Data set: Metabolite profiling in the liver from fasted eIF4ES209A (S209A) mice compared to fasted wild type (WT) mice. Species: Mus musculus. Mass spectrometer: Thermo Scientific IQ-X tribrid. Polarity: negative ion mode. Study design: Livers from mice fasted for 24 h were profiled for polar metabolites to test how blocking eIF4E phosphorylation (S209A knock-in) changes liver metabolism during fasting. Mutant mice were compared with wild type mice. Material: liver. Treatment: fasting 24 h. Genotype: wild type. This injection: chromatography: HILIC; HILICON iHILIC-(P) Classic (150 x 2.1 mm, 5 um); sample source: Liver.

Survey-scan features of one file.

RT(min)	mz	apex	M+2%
12.31	91.022	4.4e5	-
12.31	101.024	2.8e5	-
12.47	101.024	2.7e5	-
12.55	91.022	4.6e5	-
12.68	91.022	4.5e5	-
12.70	238.892	3.6e6	2
12.70	118.942	3.9e5	-
12.76	101.024	2.5e5	-
12.84	89.024	4.3e5	-
12.89	116.928	2.5e5	-
12.99	101.024	2.6e5	-
13.02	91.022	4.8e5	-
13.20	101.024	2.5e5	-
13.26	91.022	4.8e5	-
13.36	91.022	4.8e5	-
13.44	100.986	3.4e5	-
13.47	116.959	3.1e5	-
13.49	224.166	3.1e5	1
13.49	160.949	3.0e5	-
13.52	72.970	4.1e5	-
13.57	72.970	6.4e5	-
13.63	236.861	1.9e6	21
13.63	100.986	6.8e5	-
13.63	292.828	4.4e5	25
13.65	198.905	1.3e6	14
13.65	154.915	9.1e5	13
13.65	358.800	5.7e5	28
13.65	414.766	2.5e5	38
13.68	116.960	4.1e6	-
13.68	220.887	2.9e6	14
13.68	160.949	1.7e6	7
13.68	276.854	1.1e6	21
13.68	342.826	6.9e5	21
13.68	398.792	3.7e5	29
13.68	118.958	3.3e5	-
13.68	480.738	2.6e5	38
13.70	138.942	1.6e6	7
13.70	204.913	1.5e6	6
13.70	182.931	1.2e6	7
13.70	260.880	1.2e6	13
13.70	326.852	4.6e5	13
13.70	382.818	3.3e5	20
13.70	178.934	3.2e5	-
13.70	464.764	2.7e5	26
13.73	244.906	5.0e5	7
13.76	122.968	4.0e5	-
13.83	100.986	1.1e6	1
13.89	72.970	4.4e5	-
13.89	89.024	2.6e5	-
14.05	224.165	3.7e5	-
14.28	91.022	5.1e5	-
14.36	89.024	3.4e5	-
14.65	91.022	5.3e5	-
14.73	89.024	3.5e5	-
14.81	91.022	5.3e5	-
14.99	91.022	5.4e5	-
15.01	89.024	3.5e5	-
15.38	91.022	5.4e5	-
15.38	89.024	3.6e5	-
15.80	91.022	5.8e5	-
15.85	134.047	2.9e5	-
16.19	91.022	5.5e5	-
16.56	89.024	3.5e5	-
16.84	91.022	5.9e5	-
16.87	93.001	2.5e5	-
16.97	91.022	5.9e5	3
17.10	91.022	5.9e5	-
17.29	89.024	3.4e5	-
17.39	91.022	6.0e5	-
17.55	91.022	6.0e5	-
17.65	91.022	6.0e5	-
17.89	91.022	6.0e5	-
